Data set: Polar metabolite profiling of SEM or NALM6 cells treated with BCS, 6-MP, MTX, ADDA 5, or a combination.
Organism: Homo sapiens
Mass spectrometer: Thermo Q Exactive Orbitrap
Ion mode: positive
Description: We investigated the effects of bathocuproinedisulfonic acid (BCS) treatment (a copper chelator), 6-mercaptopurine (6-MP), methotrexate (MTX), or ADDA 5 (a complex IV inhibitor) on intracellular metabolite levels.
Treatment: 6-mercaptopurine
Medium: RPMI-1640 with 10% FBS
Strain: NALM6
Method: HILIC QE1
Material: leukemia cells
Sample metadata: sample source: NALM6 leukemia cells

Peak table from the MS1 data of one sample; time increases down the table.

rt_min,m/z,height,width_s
16.24,168.069,4.0e4,16
16.27,537.082,4.5e4,8
16.30,219.097,6.9e4,34
16.30,153.090,4.8e4,149
16.30,227.211,4.3e4,43
16.30,378.968,4.1e4,15
16.30,237.169,3.9e4,23
16.33,237.107,1.2e5,44
16.33,451.010,5.4e4,15
16.33,189.196,5.1e4,133
16.33,182.117,5.0e4,90
16.33,146.044,4.1e4,20
16.38,104.107,4.2e4,16
16.41,82.014,4.9e4,10
16.41,166.086,4.8e4,21
16.41,427.166,4.4e4,69
16.41,272.185,3.6e4,13
16.43,219.174,4.2e4,62
16.43,182.009,4.0e4,16
16.46,174.087,4.9e4,126
16.46,243.206,4.9e4,33
16.46,159.168,4.5e4,13
16.46,157.170,4.3e4,57
16.46,416.000,4.0e4,31
16.49,126.066,5.1e4,85
16.49,311.113,3.7e4,25
16.52,119.081,2.0e5,59
16.52,72.044,4.6e4,141
16.52,195.138,3.6e4,13
16.54,173.136,3.8e4,33
16.57,621.443,8.9e4,25
16.57,617.822,4.8e4,11
16.57,118.050,4.7e4,41
16.57,146.081,4.0e4,21
16.60,162.087,1.0e5,57
16.60,828.254,6.6e4,41
16.60,231.097,4.9e4,172
16.60,236.164,4.3e4,52
16.60,157.060,4.3e4,124
16.63,537.191,5.3e4,136
16.63,130.086,4.5e4,80
16.63,169.085,3.9e4,23
16.63,237.169,3.8e4,38
16.63,322.909,3.8e4,10
16.63,209.063,3.6e4,23
16.65,166.086,4.4e4,28
16.65,468.240,3.6e4,7
16.68,428.275,4.4e4,36
16.68,163.148,4.3e4,10
16.73,176.103,3.1e5,48
16.73,421.000,3.0e5,21
16.73,425.955,8.1e4,20
16.73,338.034,5.3e4,89
16.73,445.011,5.2e4,20
16.73,415.389,5.0e4,30
16.73,447.937,4.6e4,15
16.73,311.113,4.5e4,26
16.73,710.364,4.2e4,13
16.73,216.011,3.9e4,25
16.73,140.070,3.5e4,28
16.76,272.185,4.0e4,31
16.79,348.010,4.3e4,10
16.79,135.055,3.6e4,11
16.82,145.060,1.5e5,44
16.82,163.079,4.5e4,25
16.82,299.073,4.4e4,108
16.82,115.086,3.8e4,16
16.84,196.169,4.5e4,48
16.84,226.159,3.8e4,34
16.87,621.318,4.6e4,20
16.87,159.168,4.2e4,11
16.90,398.178,4.6e4,39
16.90,248.091,4.5e4,69
16.90,172.060,4.4e4,59
16.90,140.959,4.4e4,30
16.90,118.090,4.2e4,33
16.90,329.112,4.1e4,61
16.90,374.362,3.9e4,28
16.93,177.087,3.2e5,39
16.93,256.226,4.4e4,39
16.93,169.085,4.2e4,28
16.93,157.028,4.1e4,16
16.93,252.159,4.0e4,15
16.93,168.069,3.6e4,28
16.95,158.081,4.9e4,123
16.95,127.086,4.1e4,15
16.95,403.118,3.9e4,23
16.95,507.259,3.9e4,23
16.95,294.227,3.9e4,15
16.98,431.384,9.5e4,84
16.98,157.060,5.3e4,26
16.98,186.112,5.1e4,67
16.98,437.345,4.1e4,38
16.98,117.138,4.1e4,16
16.98,227.073,4.0e4,36
16.98,217.191,3.8e4,20
17.01,199.169,4.1e4,71
17.04,136.075,4.7e4,18
17.04,334.960,3.7e4,25
17.04,244.088,3.6e4,28
17.06,331.001,4.2e4,34
17.06,416.263,4.1e4,56
17.09,709.646,5.4e4,16
17.09,209.153,4.8e4,67
17.09,354.336,4.3e4,26
17.09,326.105,4.2e4,77
17.09,430.242,3.6e4,21
17.12,183.101,4.0e4,23
17.12,124.112,3.8e4,13
17.14,289.248,1.1e5,66
17.14,298.110,4.5e4,95
17.14,121.101,3.6e4,16
17.17,360.238,3.9e4,15
17.17,204.086,3.7e4,21
17.20,188.091,4.0e4,20
17.20,196.016,3.8e4,15
17.23,828.254,6.0e4,20
17.23,72.044,3.7e4,16
17.23,226.159,3.6e4,13
17.28,76.059,3.9e4,51
